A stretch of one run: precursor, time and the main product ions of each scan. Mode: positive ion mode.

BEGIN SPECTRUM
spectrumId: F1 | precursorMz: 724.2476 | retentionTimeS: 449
#1 "587.547","5"
#2 "685.436","75"
#3 "686.441","28"
#4 "687.450","6"
#5 "709.487","24"
#6 "709.736","35"
#7 "709.987","28"
#8 "710.237","19"
#9 "710.493","10"
#10 "720.742","7"
#11 "720.996","4"
#12 "721.248","4"
#13 "721.493","5"
#14 "724.247","100"
END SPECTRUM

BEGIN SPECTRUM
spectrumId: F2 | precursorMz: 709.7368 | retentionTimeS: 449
#1 "117.063","1"
#2 "157.078","1"
#3 "186.100","1"
#4 "240.949","1"
#5 "409.259","2"
#6 "415.937","1"
#7 "438.277","1"
#8 "454.964","1"
#9 "467.308","2"
#10 "467.802","1"
#11 "473.970","1"
#12 "474.312","1"
#13 "496.323","1"
#14 "496.836","1"
#15 "513.006","1"
#16 "525.852","1"
#17 "551.325","2"
#18 "554.371","1"
#19 "583.392","2"
#20 "584.397","1"
#21 "607.387","2"
#22 "612.916","1"
#23 "641.437","2"
#24 "663.458","2"
#25 "670.452","1"
#26 "707.155","1"
#27 "707.473","2"
#28 "709.736","100"
END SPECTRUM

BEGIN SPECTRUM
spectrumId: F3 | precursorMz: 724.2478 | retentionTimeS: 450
#1 "685.437","82"
#2 "686.440","30"
#3 "687.447","6"
#4 "709.487","23"
#5 "709.737","33"
#6 "709.988","29"
#7 "710.239","19"
#8 "710.486","6"
#9 "720.741","4"
#10 "720.993","6"
#11 "721.242","4"
#12 "724.248","100"
END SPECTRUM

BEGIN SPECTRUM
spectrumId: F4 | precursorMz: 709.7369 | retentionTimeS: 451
#1 "80.994","1"
#2 "215.121","1"
#3 "228.967","1"
#4 "371.235","2"
#5 "380.240","3"
#6 "409.256","2"
#7 "409.759","1"
#8 "438.283","2"
#9 "467.304","2"
#10 "495.259","1"
#11 "496.322","1"
#12 "525.346","3"
#13 "551.331","2"
#14 "554.373","2"
#15 "583.389","2"
#16 "583.906","1"
#17 "607.393","2"
#18 "612.408","1"
#19 "641.444","1"
#20 "641.929","1"
#21 "642.436","1"
#22 "663.457","2"
#23 "670.468","1"
#24 "670.969","1"
#25 "699.478","1"
#26 "699.988","1"
#27 "707.487","1"
#28 "709.736","100"
END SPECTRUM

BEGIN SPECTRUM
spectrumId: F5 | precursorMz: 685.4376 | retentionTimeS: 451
#1 "104.958","1"
#2 "172.955","1"
#3 "214.947","1"
#4 "519.256","1"
#5 "683.446","1"
#6 "683.532","1"
#7 "685.438","100"
END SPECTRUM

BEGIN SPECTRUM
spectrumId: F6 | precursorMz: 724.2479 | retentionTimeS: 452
#1 "438.278","3"
#2 "685.437","75"
#3 "686.441","31"
#4 "687.448","6"
#5 "709.486","20"
#6 "709.736","33"
#7 "709.989","25"
#8 "710.239","15"
#9 "710.490","6"
#10 "720.744","5"
#11 "721.243","4"
#12 "724.248","100"
END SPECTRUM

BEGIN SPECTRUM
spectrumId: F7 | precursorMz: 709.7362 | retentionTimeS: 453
#1 "172.955","1"
#2 "313.183","1"
#3 "389.241","2"
#4 "409.260","2"
#5 "409.759","1"
#6 "429.277","1"
#7 "435.276","1"
#8 "438.798","1"
#9 "447.287","1"
#10 "467.302","2"
#11 "495.264","1"
#12 "496.327","2"
#13 "496.824","1"
#14 "525.346","1"
#15 "525.845","1"
#16 "551.327","2"
#17 "554.370","4"
#18 "607.389","3"
#19 "612.420","2"
#20 "621.420","1"
#21 "641.940","2"
#22 "663.446","2"
#23 "670.455","2"
#24 "699.987","1"
#25 "706.866","1"
#26 "707.360","1"
#27 "707.489","2"
#28 "709.736","100"
END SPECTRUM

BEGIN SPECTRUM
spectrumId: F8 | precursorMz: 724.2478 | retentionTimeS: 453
#1 "554.370","3"
#2 "685.438","67"
#3 "686.441","26"
#4 "687.445","5"
#5 "709.487","20"
#6 "709.736","30"
#7 "709.984","28"
#8 "710.237","18"
#9 "710.487","8"
#10 "720.742","7"
#11 "720.991","5"
#12 "721.251","3"
#13 "721.487","5"
#14 "724.247","100"
END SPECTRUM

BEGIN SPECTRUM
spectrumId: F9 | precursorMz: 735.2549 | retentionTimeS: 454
#1 "104.959","6"
#2 "194.981","6"
#3 "214.947","5"
#4 "228.965","7"
#5 "254.965","4"
#6 "268.982","5"
#7 "409.258","5"
#8 "454.960","6"
#9 "455.297","6"
#10 "519.257","9"
#11 "520.258","6"
#12 "554.874","6"
#13 "612.414","5"
#14 "641.441","6"
#15 "691.508","7"
#16 "720.500","7"
#17 "720.733","10"
#18 "720.996","8"
#19 "723.736","5"
#20 "723.999","36"
#21 "724.246","35"
#22 "724.502","18"
#23 "731.757","8"
#24 "731.996","5"
#25 "733.431","5"
#26 "733.488","5"
#27 "733.546","5"
#28 "735.254","100"
END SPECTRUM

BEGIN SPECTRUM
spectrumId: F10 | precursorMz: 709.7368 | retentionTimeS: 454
#1 "186.101","1"
#2 "186.969","1"
#3 "240.950","1"
#4 "351.211","1"
#5 "409.255","2"
#6 "409.763","1"
#7 "435.277","1"
#8 "438.277","1"
#9 "438.779","2"
#10 "467.305","3"
#11 "495.259","1"
#12 "496.323","1"
#13 "525.350","2"
#14 "551.322","1"
#15 "554.370","2"
#16 "583.392","2"
#17 "583.894","1"
#18 "584.402","1"
#19 "607.389","2"
#20 "612.410","1"
#21 "612.906","1"
#22 "641.928","1"
#23 "663.447","1"
#24 "679.460","1"
#25 "706.478","1"
#26 "707.279","1"
#27 "707.468","1"
#28 "709.736","100"
END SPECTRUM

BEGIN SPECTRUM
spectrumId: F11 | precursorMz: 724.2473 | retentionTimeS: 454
#1 "438.284","3"
#2 "685.437","64"
#3 "686.442","27"
#4 "687.445","5"
#5 "709.487","20"
#6 "709.738","33"
#7 "709.988","30"
#8 "710.239","15"
#9 "710.486","8"
#10 "720.741","4"
#11 "720.994","5"
#12 "721.247","4"
#13 "724.247","100"
END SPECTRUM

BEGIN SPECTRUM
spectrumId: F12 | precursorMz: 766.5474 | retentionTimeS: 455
#1 "126.024","2"
#2 "138.028","4"
#3 "168.039","4"
#4 "186.054","2"
#5 "524.316","24"
#6 "525.320","9"
#7 "526.319","3"
#8 "538.331","2"
#9 "685.432","5"
#10 "686.437","2"
#11 "709.729","4"
#12 "723.989","3"
#13 "724.247","9"
#14 "724.495","5"
#15 "724.746","5"
#16 "725.002","3"
#17 "735.253","2"
#18 "746.008","2"
#19 "746.265","4"
#20 "746.510","3"
#21 "746.768","3"
#22 "749.513","3"
#23 "749.760","2"
#24 "750.009","2"
#25 "750.265","2"
#26 "764.028","2"
#27 "764.514","2"
#28 "766.547","100"
END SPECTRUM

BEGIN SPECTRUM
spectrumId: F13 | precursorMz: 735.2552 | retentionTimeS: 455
#1 "176.039","4"
#2 "228.965","6"
#3 "240.947","8"
#4 "254.964","7"
#5 "380.237","5"
#6 "409.258","5"
#7 "438.281","7"
#8 "445.272","5"
#9 "467.314","5"
#10 "496.322","7"
#11 "508.331","4"
#12 "519.263","12"
#13 "583.388","4"
#14 "587.550","6"
#15 "588.553","4"
#16 "612.411","4"
#17 "670.458","4"
#18 "691.510","5"
#19 "721.000","4"
#20 "723.995","22"
#21 "724.244","30"
#22 "724.492","13"
#23 "724.750","5"
#24 "731.744","7"
#25 "733.288","5"
#26 "733.498","9"
#27 "733.686","8"
#28 "735.256","100"
END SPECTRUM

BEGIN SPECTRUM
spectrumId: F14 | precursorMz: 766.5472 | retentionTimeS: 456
#1 "102.094","6"
#2 "126.024","3"
#3 "138.027","3"
#4 "168.040","3"
#5 "510.304","3"
#6 "524.318","23"
#7 "525.315","6"
#8 "685.436","11"
#9 "686.443","4"
#10 "709.485","3"
#11 "709.733","5"
#12 "723.989","10"
#13 "724.248","14"
#14 "724.494","13"
#15 "724.749","3"
#16 "724.995","4"
#17 "725.252","3"
#18 "735.259","2"
#19 "735.515","3"
#20 "746.007","5"
#21 "746.261","7"
#22 "746.509","4"
#23 "746.760","2"
#24 "747.011","3"
#25 "749.763","5"
#26 "750.022","5"
#27 "750.265","3"
#28 "766.547","100"
END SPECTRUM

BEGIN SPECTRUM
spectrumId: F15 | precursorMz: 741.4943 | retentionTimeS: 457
#1 "138.026","7"
#2 "204.063","9"
#3 "709.484","13"
#4 "709.731","15"
#5 "709.989","16"
#6 "710.239","6"
#7 "710.486","4"
#8 "723.742","6"
#9 "723.993","54"
#10 "724.247","65"
#11 "724.497","56"
#12 "724.747","30"
#13 "725.000","29"
#14 "725.250","9"
#15 "725.510","5"
#16 "738.247","13"
#17 "738.508","54"
#18 "738.758","100"
#19 "739.010","90"
#20 "739.258","61"
#21 "739.508","33"
#22 "739.757","12"
END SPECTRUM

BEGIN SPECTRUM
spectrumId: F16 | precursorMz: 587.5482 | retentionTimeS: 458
#1 "104.957","4"
#2 "172.954","3"
#3 "176.044","1"
#4 "184.865","1"
#5 "214.948","2"
#6 "254.965","1"
#7 "519.259","23"
#8 "520.260","6"
#9 "585.538","1"
#10 "587.547","100"
END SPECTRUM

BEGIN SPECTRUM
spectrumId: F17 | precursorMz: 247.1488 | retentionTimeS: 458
#1 "65.993","5"
#2 "107.026","11"
#3 "124.056","100"
#4 "125.059","6"
#5 "148.060","17"
END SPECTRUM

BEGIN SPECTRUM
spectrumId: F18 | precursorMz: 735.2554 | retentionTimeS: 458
#1 "186.100","5"
#2 "194.981","5"
#3 "228.965","14"
#4 "240.951","5"
#5 "254.966","5"
#6 "409.255","5"
#7 "447.284","4"
#8 "467.299","6"
#9 "473.994","4"
#10 "496.327","5"
#11 "519.261","10"
#12 "520.262","5"
#13 "525.351","7"
#14 "587.556","5"
#15 "641.938","4"
#16 "691.518","4"
#17 "710.241","5"
#18 "720.996","5"
#19 "723.993","22"
#20 "724.245","26"
#21 "724.505","7"
#22 "724.750","5"
#23 "731.741","7"
#24 "732.490","5"
#25 "733.415","4"
#26 "733.529","4"
#27 "733.688","6"
#28 "735.253","100"
END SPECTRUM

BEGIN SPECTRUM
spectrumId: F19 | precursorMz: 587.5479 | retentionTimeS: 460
#1 "104.959","3"
#2 "146.977","1"
#3 "172.954","2"
#4 "176.039","1"
#5 "184.865","2"
#6 "186.972","3"
#7 "519.258","28"
#8 "520.260","5"
#9 "521.265","2"
#10 "587.548","100"
END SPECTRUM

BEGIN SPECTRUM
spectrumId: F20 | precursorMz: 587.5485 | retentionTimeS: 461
#1 "90.942","2"
#2 "104.960","2"
#3 "123.011","1"
#4 "166.981","1"
#5 "172.953","2"
#6 "176.042","4"
#7 "184.865","2"
#8 "186.971","4"
#9 "214.947","1"
#10 "217.095","1"
#11 "230.920","1"
#12 "254.965","1"
#13 "357.196","1"
#14 "427.156","1"
#15 "437.191","1"
#16 "519.258","28"
#17 "520.261","13"
#18 "585.444","1"
#19 "585.480","1"
#20 "587.548","100"
END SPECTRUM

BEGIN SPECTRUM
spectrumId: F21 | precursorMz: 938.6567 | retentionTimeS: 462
#1 "99.045","2"
#2 "186.100","2"
#3 "214.945","2"
#4 "240.950","2"
#5 "273.170","2"
#6 "371.227","2"
#7 "380.236","3"
#8 "389.235","2"
#9 "409.263","4"
#10 "438.280","2"
#11 "438.787","3"
#12 "467.310","5"
#13 "467.807","3"
#14 "525.346","4"
#15 "525.843","2"
#16 "554.368","3"
#17 "583.387","2"
#18 "612.411","2"
#19 "612.912","2"
#20 "641.436","3"
#21 "642.437","3"
#22 "699.972","2"
#23 "709.753","2"
#24 "766.547","2"
#25 "921.870","2"
#26 "923.112","3"
#27 "936.638","2"
#28 "938.658","100"
END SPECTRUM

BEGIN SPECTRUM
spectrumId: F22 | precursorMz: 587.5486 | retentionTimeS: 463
#1 "90.942","3"
#2 "104.958","4"
#3 "172.956","4"
#4 "175.009","2"
#5 "176.046","1"
#6 "186.972","5"
#7 "214.949","1"
#8 "228.966","2"
#9 "266.875","1"
#10 "301.197","2"
#11 "519.259","32"
#12 "520.261","9"
#13 "521.260","2"
#14 "585.455","2"
#15 "587.549","100"
END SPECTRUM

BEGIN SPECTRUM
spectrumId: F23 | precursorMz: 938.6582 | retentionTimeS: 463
#1 "99.045","3"
#2 "117.062","3"
#3 "214.947","3"
#4 "240.950","2"
#5 "313.186","2"
#6 "409.259","2"
#7 "467.817","2"
#8 "496.320","6"
#9 "525.348","2"
#10 "583.388","3"
#11 "583.899","2"
#12 "612.411","3"
#13 "612.917","3"
#14 "641.439","4"
#15 "641.933","3"
#16 "670.943","2"
#17 "738.998","3"
#18 "757.513","2"
#19 "766.550","2"
#20 "782.774","2"
#21 "797.553","2"
#22 "852.826","2"
#23 "877.846","3"
#24 "899.594","2"
#25 "899.853","2"
#26 "934.616","2"
#27 "934.909","2"
#28 "938.654","100"
END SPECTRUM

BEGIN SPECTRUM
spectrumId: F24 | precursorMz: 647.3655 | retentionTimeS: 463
#1 "104.958","2"
#2 "158.937","1"
#3 "172.955","2"
#4 "176.042","1"
#5 "176.995","1"
#6 "184.862","1"
#7 "186.973","2"
#8 "196.971","1"
#9 "214.948","2"
#10 "228.964","2"
#11 "244.112","1"
#12 "254.966","2"
#13 "531.461","1"
#14 "585.521","1"
#15 "647.365","100"
END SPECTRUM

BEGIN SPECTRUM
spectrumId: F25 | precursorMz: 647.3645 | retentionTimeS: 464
#1 "104.959","2"
#2 "172.955","3"
#3 "176.039","1"
#4 "186.972","3"
#5 "200.929","2"
#6 "228.968","1"
#7 "240.950","1"
#8 "244.110","1"
#9 "254.963","2"
#10 "268.985","1"
#11 "273.166","1"
#12 "645.551","1"
#13 "645.618","1"
#14 "647.364","100"
END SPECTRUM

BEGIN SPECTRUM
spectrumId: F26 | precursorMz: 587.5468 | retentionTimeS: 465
#1 "64.939","2"
#2 "104.959","3"
#3 "158.937","1"
#4 "172.955","5"
#5 "175.008","2"
#6 "184.865","4"
#7 "185.865","1"
#8 "186.975","5"
#9 "214.947","2"
#10 "519.258","32"
#11 "520.258","10"
#12 "521.269","3"
#13 "585.509","2"
#14 "587.547","100"
END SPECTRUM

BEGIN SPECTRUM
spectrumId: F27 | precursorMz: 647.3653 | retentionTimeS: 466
#1 "90.939","1"
#2 "104.958","2"
#3 "147.047","1"
#4 "156.963","1"
#5 "172.954","2"
#6 "186.973","1"
#7 "214.947","2"
#8 "240.948","2"
#9 "254.967","2"
#10 "497.007","1"
#11 "519.265","1"
#12 "608.428","3"
#13 "609.431","2"
#14 "610.430","2"
#15 "644.443","1"
#16 "644.608","1"
#17 "645.479","1"
#18 "647.365","100"
END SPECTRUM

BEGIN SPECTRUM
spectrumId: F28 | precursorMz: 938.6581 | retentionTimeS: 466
#1 "99.048","3"
#2 "186.099","3"
#3 "240.947","2"
#4 "273.169","2"
#5 "313.185","2"
#6 "390.243","2"
#7 "438.278","4"
#8 "467.302","2"
#9 "467.811","2"
#10 "496.325","3"
#11 "496.823","4"
#12 "505.327","2"
#13 "525.345","6"
#14 "583.387","2"
#15 "612.408","3"
#16 "641.422","3"
#17 "641.937","2"
#18 "670.455","2"
#19 "699.482","2"
#20 "724.245","2"
#21 "738.754","3"
#22 "739.504","2"
#23 "757.510","3"
#24 "758.521","2"
#25 "787.028","3"
#26 "934.362","2"
#27 "935.652","2"
#28 "938.657","100"
END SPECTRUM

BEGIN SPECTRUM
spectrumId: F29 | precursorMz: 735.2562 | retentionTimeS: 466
#1 "186.973","6"
#2 "240.950","5"
#3 "254.971","7"
#4 "380.239","6"
#5 "415.927","5"
#6 "447.276","4"
#7 "454.977","5"
#8 "467.303","6"
#9 "467.804","5"
#10 "496.327","6"
#11 "512.667","6"
#12 "519.262","10"
#13 "525.345","5"
#14 "554.370","9"
#15 "583.390","5"
#16 "641.433","6"
#17 "691.510","7"
#18 "710.253","5"
#19 "720.742","6"
#20 "720.991","6"
#21 "723.993","24"
#22 "724.247","35"
#23 "724.492","19"
#24 "724.741","5"
#25 "731.748","9"
#26 "733.485","8"
#27 "733.697","4"
#28 "735.257","100"
END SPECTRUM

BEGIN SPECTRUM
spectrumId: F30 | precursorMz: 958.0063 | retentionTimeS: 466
#1 "186.101","3"
#2 "186.972","3"
#3 "214.945","4"
#4 "233.149","2"
#5 "295.134","3"
#6 "438.288","4"
#7 "467.299","4"
#8 "467.812","4"
#9 "505.332","2"
#10 "554.871","4"
#11 "583.393","4"
#12 "641.435","3"
#13 "641.929","3"
#14 "729.009","2"
#15 "780.576","3"
#16 "781.564","4"
#17 "786.549","4"
#18 "911.639","4"
#19 "932.127","3"
#20 "938.320","30"
#21 "938.659","40"
#22 "938.991","31"
#23 "939.325","18"
#24 "939.667","7"
#25 "939.990","6"
#26 "955.872","4"
#27 "956.127","3"
#28 "958.005","100"
END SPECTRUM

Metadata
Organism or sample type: Paenibacillus
Instrument: impact HD
Material: bacterial culture extract
Time: 48 h
Treatment: no additive
Medium: BHI
Title: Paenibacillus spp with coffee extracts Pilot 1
